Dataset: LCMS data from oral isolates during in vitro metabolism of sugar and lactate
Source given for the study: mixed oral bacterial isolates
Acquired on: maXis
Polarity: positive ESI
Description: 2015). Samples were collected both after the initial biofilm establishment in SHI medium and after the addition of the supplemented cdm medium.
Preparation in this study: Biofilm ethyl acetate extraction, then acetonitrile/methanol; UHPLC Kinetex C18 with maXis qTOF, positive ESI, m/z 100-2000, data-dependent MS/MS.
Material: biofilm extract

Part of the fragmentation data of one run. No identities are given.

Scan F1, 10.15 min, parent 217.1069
strong (>30%): 217.1045
medium (5-30%): 104.0140 95.0207 130.0685 194.1381 159.0070 175.0020 205.9620 197.9780 154.0473 123.1121 195.0292 154.0250 205.9334
weak (<5%): 161.0209 132.0050

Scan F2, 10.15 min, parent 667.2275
strong (>30%): 345.1054
medium (5-30%): 346.1110 156.1382 347.1017 270.3118
weak (<5%): 397.1951 419.1830 348.2900 129.0605

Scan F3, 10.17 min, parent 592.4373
strong (>30%): 270.3148 271.3166
medium (5-30%): 156.1376 323.1250 157.1404 340.2293 140.1504 135.0058 366.9289 367.3026 589.2919 590.4423 338.3451 414.8913 287.0701 240.0831 389.9070 142.0629 249.0996 417.4084 338.2755 388.8271

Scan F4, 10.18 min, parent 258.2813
strong (>30%): 258.2778
medium (5-30%): 216.9261 211.9833 173.1535 145.0184 215.1301 150.0449 196.1119 196.8847 223.0419 240.1307 151.9720 189.0448 199.9881

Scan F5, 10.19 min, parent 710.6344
strong (>30%): 270.3141
medium (5-30%): 271.3186 645.0063 305.0455 184.0742 345.1104 554.9316 272.3223 390.2976 644.0062 690.7745 626.8094 415.1708 616.1970 105.0354 318.9618 504.8817 631.8919 707.4792 315.1842 628.2851 649.3553

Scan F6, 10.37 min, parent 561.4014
strong (>30%): 220.9427 483.1731 480.3775 448.3002 473.9305 559.1548 162.9435 522.1042 540.2025 461.9541 154.9304 378.8808 398.7476 499.7527 513.3781 433.1969 454.8171 495.1364 455.3096 308.9792 387.0124 288.9244

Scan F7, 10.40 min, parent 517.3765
strong (>30%): 517.3702
medium (5-30%): 294.9532 244.2237 497.1931 226.1198 413.8137 363.7603 406.3740 122.9135 378.8613 315.1278 341.9237 331.9366 384.9440 290.1705 295.8425 460.8467 332.9199 121.1021 342.8738 414.8427 310.9728

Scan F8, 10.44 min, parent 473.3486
strong (>30%): 473.3458
medium (5-30%): 267.9731 306.1834 283.8255 112.0805 418.4948 172.1128 372.9693 198.9706 173.0802 264.9162 201.0251 429.8027 306.0093 409.9444 209.9454 457.2910 393.3374 109.0982 307.0128 430.9753 453.2310

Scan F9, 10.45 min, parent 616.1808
strong (>30%): 616.1762 557.1597 558.1711
medium (5-30%): 327.2308 499.1654 276.1696 433.7603 560.1433 497.1843 559.1830 331.0706 614.1687 573.7573 355.8180 614.2122 350.8911 446.4101 551.8982 443.1322 498.1552 508.0978 522.8865

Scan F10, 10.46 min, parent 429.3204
strong (>30%): 429.3169
medium (5-30%): 427.3184 400.0799 249.1876 365.1318 181.9060 233.9554 255.9750 217.1988 427.8040 382.4685 372.2432 409.2074 224.9005 412.3051 194.9348 407.2170 321.2194 368.9063 397.3062 181.0294 427.2855

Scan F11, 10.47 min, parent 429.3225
strong (>30%): 311.2917 349.1595 165.9702 155.0219 267.2729 354.2390 427.3353
medium (5-30%): 371.0652 243.1393 324.2116 332.7273 391.1733 403.1866 136.9318 295.0043 302.8701 362.2055 369.2196 297.2818 340.0419 175.0283 202.9512

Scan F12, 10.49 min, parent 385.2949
strong (>30%): 385.2901
medium (5-30%): 344.0187 109.1002 187.1532 186.9001 355.3524 224.1578 340.0199 265.1299 296.1950 316.2238 335.3862 349.0516 327.2263 325.3629 343.8693 162.9510 255.2430 249.9986 352.3238 286.0391 367.1384

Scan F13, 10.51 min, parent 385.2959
strong (>30%): 385.2933
medium (5-30%): 260.0635 315.2161 327.2396 344.7335 325.2266 213.1700 323.2449 328.2303 360.2538 147.0396 232.9398 264.2234 343.2165 345.1068 259.2842 361.1799 319.8796 151.0387 187.0688 310.2362 323.1984

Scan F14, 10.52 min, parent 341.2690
strong (>30%): 341.2672
medium (5-30%): 134.0686 339.2608 303.1577 320.2178 106.0864 254.0680 289.1442 308.9720 298.0475 268.1164 103.0380 259.2522 297.0760 242.2589 302.1294 302.1674 302.9671 339.3378
weak (<5%): 300.2539 326.3294

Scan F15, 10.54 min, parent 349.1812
strong (>30%): 349.1792
medium (5-30%): 335.1422 328.9302 288.9208 216.9348 215.9510 220.8745 314.8346 347.2617 311.1938 327.2251 174.9283 196.0004 215.9000 269.8658 287.1948 307.2638 130.0731 307.0405 264.2622 309.2519 308.2483

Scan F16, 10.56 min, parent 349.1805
strong (>30%): 349.1771
medium (5-30%): 107.0870 271.2079 181.9569 316.6805 291.2664 310.1450 255.0841 304.9239 333.2757 329.9885 257.0650 264.2654 151.9891 347.2455 347.2200 192.9392 309.1994 287.2656 183.0162 253.1552 324.9753

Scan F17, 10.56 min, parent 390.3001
strong (>30%): 390.2977
medium (5-30%): 167.0359 349.0102 360.0120 186.9763 286.0930 231.9718 149.0227 166.9819 312.1108 144.9883 180.9837 347.1802 353.2920 211.9426 255.0746 309.1504 166.9562 255.1254 289.2558 329.2442 313.9629

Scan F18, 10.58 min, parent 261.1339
strong (>30%): 261.1308
medium (5-30%): 259.2808 222.1868 194.9737 136.0043 172.0345 97.9313 188.1538 229.8671 220.1003 215.1768 203.1356 209.0323 156.8910 171.1950 259.0889
weak (<5%): 144.9884 205.1574 220.9367

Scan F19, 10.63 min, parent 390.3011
strong (>30%): 390.2971
medium (5-30%): 371.2647 227.0485 346.0688 270.9131 348.0041 362.2701 388.1642 371.7672 251.9503 332.9634 201.1041
weak (<5%): 171.1090 338.7405 145.0171 255.0683 321.1980 349.0072 198.9734 372.2892 210.9674 215.8429

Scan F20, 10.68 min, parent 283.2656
strong (>30%): 283.2679 182.0163 241.2473 238.0647 147.1122
medium (5-30%): 253.2537 139.1158 207.0747 241.1608 268.2992 243.1397 182.1855

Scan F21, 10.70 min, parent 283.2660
strong (>30%): 283.2665
medium (5-30%): 149.1129 223.0958 155.9205 199.0102 253.1335 129.0946 197.1000 265.2536 281.1332 124.0770 268.2896 268.1103 238.1908

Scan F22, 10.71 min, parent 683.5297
strong (>30%): 683.5223 384.2419 338.2355 356.2460 637.5159 339.2384
medium (5-30%): 326.2405 385.2433 357.2533 638.5204 340.2494 386.2383 374.2564 308.2254 344.2479 386.2804 380.2293 402.2484 323.2888 322.2718 511.3875 536.4352

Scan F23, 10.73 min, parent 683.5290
strong (>30%): 338.2368 683.5248 356.2471 384.2394 637.5167
medium (5-30%): 339.2413 357.2489 344.2466 385.2381 376.2745 308.2246 402.2505 638.5207 326.2372 380.2263 381.2313 383.2368 322.2720 324.3016 636.6743 404.3069 173.1353

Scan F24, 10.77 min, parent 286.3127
strong (>30%): 286.3101
medium (5-30%): 284.3301 111.1217 170.8932 176.0461
weak (<5%): 159.1149 284.2901 201.1605 273.1352 117.0627 181.1016 269.2264 195.8388 244.2578 241.9801 198.2160 220.8686 245.8248 270.2208 199.8501 164.9079 231.1693

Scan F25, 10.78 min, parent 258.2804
strong (>30%): 258.2772
medium (5-30%): 186.9246 173.1299 235.9106 140.9975 204.9350 240.2650 197.0103 224.1519

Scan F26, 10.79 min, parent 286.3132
strong (>30%): 286.3092
medium (5-30%): 284.3278 269.2288 169.9967
weak (<5%): 175.1074 257.1927 262.2409 153.1322 163.1086 177.1278 203.1328 198.8527 137.0973 187.0526 170.0537 227.2045 113.1343 269.3039 99.0749 245.9560 182.9517 284.2816

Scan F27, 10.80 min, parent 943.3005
strong (>30%): 322.2688
medium (5-30%): 323.2709 644.0117 327.2253 919.5322 616.1750 322.3368 530.8762 158.9668 324.2775
weak (<5%): 309.9804 135.0012 572.8805 359.9480 645.0327

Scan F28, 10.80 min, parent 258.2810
strong (>30%): 258.2780
medium (5-30%): 128.9859 134.0386 156.8885 256.2585 204.1751 174.1527 214.9929 243.0898 139.0195 175.1548 212.9435

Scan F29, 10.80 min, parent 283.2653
strong (>30%): 232.1053 159.9822 242.1227 235.1441 223.1846 198.2184 153.0879 181.1552 240.1017 135.1145 264.1717 183.1132 245.2386

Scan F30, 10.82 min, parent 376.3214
strong (>30%): 376.3179
medium (5-30%): 192.9919 313.1984 333.9339 131.0009 167.9917 217.9914 338.2574 291.1342 236.9727 314.2171 343.7773 374.1502 214.9142 337.1492 183.1133 156.8985 268.8241 331.0598 124.9985 164.9847 284.1341
